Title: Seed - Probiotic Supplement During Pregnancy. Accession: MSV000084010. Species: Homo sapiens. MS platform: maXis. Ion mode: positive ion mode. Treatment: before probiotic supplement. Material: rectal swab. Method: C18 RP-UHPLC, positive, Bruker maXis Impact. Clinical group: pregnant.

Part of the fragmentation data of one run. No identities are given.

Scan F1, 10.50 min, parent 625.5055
strong (>30%): 625.505 622.033
medium (5-30%): 623.036 540.009 477.993
weak (<5%): 558.020 541.014 478.995 475.997 457.988 455.990 415.975 413.980 393.973 351.961 331.957 317.174 289.946

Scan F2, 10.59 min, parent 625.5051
strong (>30%): 622.032
medium (5-30%): 625.506 623.036 540.009 477.993 317.175
weak (<5%): 558.021 541.012 475.997 457.987 455.991 415.976 413.980 393.974 351.963 331.956 289.946

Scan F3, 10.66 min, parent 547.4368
strong (>30%): 547.439 263.164 249.147
medium (5-30%): 545.410 494.010 264.271 264.168 250.149
weak (<5%): 545.485 545.373 544.417 393.969 278.286 266.285 250.256 234.151 121.100

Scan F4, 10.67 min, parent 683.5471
strong (>30%): 683.547
medium (5-30%): 681.554 680.554 401.233
weak (<5%): 681.472 679.545 514.438 502.385 501.386 444.356 443.350 411.365 403.249 402.234 399.218 397.200 366.142 365.138 217.123 191.108 117.959 115.966

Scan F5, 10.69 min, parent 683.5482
strong (>30%): 683.547
medium (5-30%): 681.554 680.556
weak (<5%): 681.476 679.552 501.394 443.357 403.249 402.238 401.230 399.219 366.141 338.109 337.107 256.239 207.102 115.966

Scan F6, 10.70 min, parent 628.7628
strong (>30%): 628.761
medium (5-30%): 626.501 625.503 471.384 343.225 319.193
weak (<5%): 625.334 621.422 563.384 539.264 513.399 472.390 447.296 347.228 345.207 344.232 343.185 317.175 249.063 247.046 211.095 174.076

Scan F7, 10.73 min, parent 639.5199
strong (>30%): 639.520
medium (5-30%): 317.177 219.176
weak (<5%): 637.528 636.526 636.469 618.857 618.355 438.289 360.226 359.222 339.124 338.119 336.126 326.208 307.267 260.175 259.168 220.179 203.146 87.047

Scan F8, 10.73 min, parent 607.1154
strong (>30%): 605.486 605.426 604.466 319.191 175.135 157.123 117.092 115.076
medium (5-30%): 355.071 327.200 250.254 233.173 145.102 125.060 115.966 99.082 87.041

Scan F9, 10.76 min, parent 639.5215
strong (>30%): 639.521
medium (5-30%): 636.532 219.176
weak (<5%): 637.514 618.377 617.862 617.374 359.219 338.199 338.120 337.131 336.125 317.175 296.153 264.276 259.175 220.180 212.063 184.029 163.112 117.962 95.087

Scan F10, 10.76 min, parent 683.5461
strong (>30%): 683.549
medium (5-30%): 681.537 680.562 399.218
weak (<5%): 679.564 640.456 594.442 403.250 401.230 400.224 397.270 373.203 366.236 366.140 365.138 338.114 283.264 264.270 184.027 181.123 158.989

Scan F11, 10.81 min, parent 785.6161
strong (>30%): 785.616
weak (<5%): 783.631 783.546 782.536 501.285 255.234

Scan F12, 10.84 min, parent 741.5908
strong (>30%): 741.590
weak (<5%): 739.580 738.597 738.506 427.243 412.362 411.366 299.071 256.238 239.097 233.179 117.962 115.079 108.086

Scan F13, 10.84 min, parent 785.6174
strong (>30%): 785.617
weak (<5%): 783.596 783.183 782.605 782.548 502.280 501.285 255.235 237.084

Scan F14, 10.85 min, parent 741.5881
strong (>30%): 741.589
weak (<5%): 739.578 739.522 411.364 299.066 256.237

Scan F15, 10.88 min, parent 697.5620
strong (>30%): 697.561
medium (5-30%): 695.547 695.485
weak (<5%): 695.986 694.578 662.618 622.023 417.265 415.282 411.362 411.259 402.243 401.235 389.229 387.209 385.205 285.010 256.241 247.021 117.961 115.966 83.086

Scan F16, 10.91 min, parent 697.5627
strong (>30%): 697.563
weak (<5%): 695.987 695.534 694.580 694.510 417.267 401.235 117.961 115.964

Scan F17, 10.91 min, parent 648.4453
strong (>30%): 648.444
medium (5-30%): 337.108
weak (<5%): 646.496 645.512 645.473 505.344 438.285 389.244 365.148 313.198 309.279 307.191 263.165 255.234 249.063 236.949 232.116 204.093 191.025 133.102 117.089 115.965

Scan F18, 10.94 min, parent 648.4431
strong (>30%): 648.444
medium (5-30%): 337.106
weak (<5%): 646.523 646.456 645.509 621.423 563.378 505.337 447.292 423.201 389.252 361.234 361.197 338.111 309.280 307.110 255.232 207.037 203.091 117.089 115.966 87.044

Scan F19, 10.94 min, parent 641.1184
strong (>30%): 639.521 638.950 447.292 329.209
medium (5-30%): 638.448 583.395 525.353 505.336 496.333 467.813 467.312 438.798 438.290 409.271 400.265 389.255 380.248 371.242 351.226 331.211 175.134 117.093

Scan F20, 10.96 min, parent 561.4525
strong (>30%): 561.451 249.148
medium (5-30%): 263.163 262.254 250.152 237.113 209.119
weak (<5%): 559.383 507.416 310.316 263.260 251.154 238.118 217.122 210.122 191.110 181.052 153.058 151.113 147.115 117.962 115.964

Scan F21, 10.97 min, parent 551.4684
strong (>30%): 551.468
medium (5-30%): 264.271
weak (<5%): 549.454 535.531 534.526 296.293 292.306 282.283 279.285 278.282 266.287 265.272 252.270 247.249 243.136 135.116 117.962 115.965 91.054

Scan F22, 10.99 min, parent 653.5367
strong (>30%): 653.536
weak (<5%): 651.967 651.521 651.453 621.426 539.270 338.112 337.107 317.175 249.065 247.050 191.025

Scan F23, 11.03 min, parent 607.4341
strong (>30%): 607.432
medium (5-30%): 605.501 605.434 604.487 299.165 117.962 115.965
weak (<5%): 605.304 592.575 355.077 327.233 319.190 255.233 149.134 119.956

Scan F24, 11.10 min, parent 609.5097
strong (>30%): 609.511
weak (<5%): 607.930 607.495 607.433 607.337 606.425

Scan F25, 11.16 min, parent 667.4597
strong (>30%): 667.456 665.536
weak (<5%): 664.569 664.464 611.395 438.288 409.277 385.230 383.224 373.231 365.136 359.217 117.959 115.964

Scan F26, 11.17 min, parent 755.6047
strong (>30%): 755.606
weak (<5%): 753.581 753.503 752.612 752.545 612.429 525.362 497.349 496.335 469.290 467.312 441.256 438.295 411.365 409.784 351.229 335.224 215.149

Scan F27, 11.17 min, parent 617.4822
strong (>30%): 558.017 540.009 333.206
medium (5-30%): 617.480 615.498 477.991 475.999 457.987 455.994 415.976 413.982 393.973 353.959 351.963 334.209 331.955 329.958 289.945 269.939
weak (<5%): 615.454 614.431 261.147

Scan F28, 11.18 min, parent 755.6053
strong (>30%): 755.605
weak (<5%): 753.569 752.599 752.523 583.387 554.390 496.333 469.297 467.314 447.291 438.296 409.268 389.250 351.226 115.964

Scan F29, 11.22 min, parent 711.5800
strong (>30%): 711.579
medium (5-30%): 709.562 401.232
weak (<5%): 709.732 709.174 708.575 708.503 641.450 431.281 429.264 403.225 402.236 399.214 366.141 365.140 115.963

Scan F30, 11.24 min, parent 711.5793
strong (>30%): 711.580
medium (5-30%): 401.233
weak (<5%): 709.748 709.562 709.455 709.175 708.585 708.509 403.245 402.239 399.214 366.144 365.143

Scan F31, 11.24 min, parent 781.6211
strong (>30%): 781.621
weak (<5%): 779.602 778.576

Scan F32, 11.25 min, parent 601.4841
strong (>30%): 601.485 317.211 291.197
medium (5-30%): 580.575 319.192 318.214 303.190 292.214 255.237 235.133 209.080 117.961 115.965

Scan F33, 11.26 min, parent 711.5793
strong (>30%): 711.579
medium (5-30%): 401.233
weak (<5%): 709.744 709.562 709.167 708.505 402.236 365.134

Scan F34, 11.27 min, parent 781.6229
strong (>30%): 781.622
weak (<5%): 779.612

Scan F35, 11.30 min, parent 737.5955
strong (>30%): 737.596
weak (<5%): 735.577 735.485 117.961

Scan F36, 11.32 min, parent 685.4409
strong (>30%): 685.441
weak (<5%): 667.793

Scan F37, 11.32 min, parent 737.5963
strong (>30%): 737.596
weak (<5%): 735.581 286.061

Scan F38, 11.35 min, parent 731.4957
strong (>30%): 688.450 687.449 309.281
medium (5-30%): 729.989 729.535 728.554 689.452 686.446 667.450 663.461 641.433 495.268 310.284 263.046 69.046

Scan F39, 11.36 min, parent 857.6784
strong (>30%): 857.674
weak (<5%): 855.665 283.266

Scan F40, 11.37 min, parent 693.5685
strong (>30%): 693.570
medium (5-30%): 691.556 667.791
weak (<5%): 691.799 691.471 690.544 668.458 668.129 667.455 656.480 655.470 413.278 385.238 365.136 233.079 119.957 117.962 82.945

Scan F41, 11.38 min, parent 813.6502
strong (>30%): 813.650
weak (<5%): 811.570 667.791 115.967

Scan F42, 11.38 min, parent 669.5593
strong (>30%): 667.793 667.554 667.459
medium (5-30%): 669.561

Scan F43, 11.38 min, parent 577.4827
strong (>30%): 577.485
medium (5-30%): 575.421
weak (<5%): 325.207 115.965

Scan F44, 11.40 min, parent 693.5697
strong (>30%): 693.569
weak (<5%): 691.553 690.551 668.121 667.796 667.464

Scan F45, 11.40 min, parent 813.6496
strong (>30%): 813.650
weak (<5%): 811.619

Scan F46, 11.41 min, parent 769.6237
strong (>30%): 769.623
medium (5-30%): 767.607
weak (<5%): 766.629 766.584 667.472 487.362

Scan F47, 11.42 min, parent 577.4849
strong (>30%): 577.487 575.417
medium (5-30%): 325.210 301.215

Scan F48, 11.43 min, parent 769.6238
strong (>30%): 769.621
weak (<5%): 767.613 766.605 766.518 765.878 667.466 487.334

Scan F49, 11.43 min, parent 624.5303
strong (>30%): 624.531 622.033
medium (5-30%): 540.010
weak (<5%): 622.513 621.510 558.026 541.012 477.993 475.998 457.989 455.991 415.973 413.982 393.973 331.956 290.931 289.946

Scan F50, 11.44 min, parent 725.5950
strong (>30%): 725.596
medium (5-30%): 723.584 686.454 685.442
weak (<5%): 723.479 722.571 687.466 668.127 667.796 667.447 417.269

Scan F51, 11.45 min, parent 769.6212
strong (>30%): 769.622
weak (<5%): 767.600

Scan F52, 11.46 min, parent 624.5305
strong (>30%): 624.530 622.034
medium (5-30%): 540.011
weak (<5%): 622.516 621.507 558.020 541.020 477.992 475.996 455.989 415.975 413.980 393.976 331.956

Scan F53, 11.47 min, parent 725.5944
strong (>30%): 725.595
medium (5-30%): 723.580 685.443
weak (<5%): 723.995 686.444 667.459 588.548

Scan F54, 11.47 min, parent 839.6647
strong (>30%): 839.665
weak (<5%): 838.665

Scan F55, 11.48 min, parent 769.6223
strong (>30%): 769.622
weak (<5%): 767.602

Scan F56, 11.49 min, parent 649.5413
strong (>30%): 649.543
medium (5-30%): 647.531
weak (<5%): 646.509 338.113 337.109

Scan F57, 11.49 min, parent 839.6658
strong (>30%): 839.666
weak (<5%): 837.675 687.136

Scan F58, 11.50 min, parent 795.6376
strong (>30%): 795.639
weak (<5%): 793.629 687.136

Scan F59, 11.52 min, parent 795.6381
strong (>30%): 795.638
weak (<5%): 793.623

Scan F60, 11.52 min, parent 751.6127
strong (>30%): 751.610
medium (5-30%): 749.590
weak (<5%): 686.811 667.462
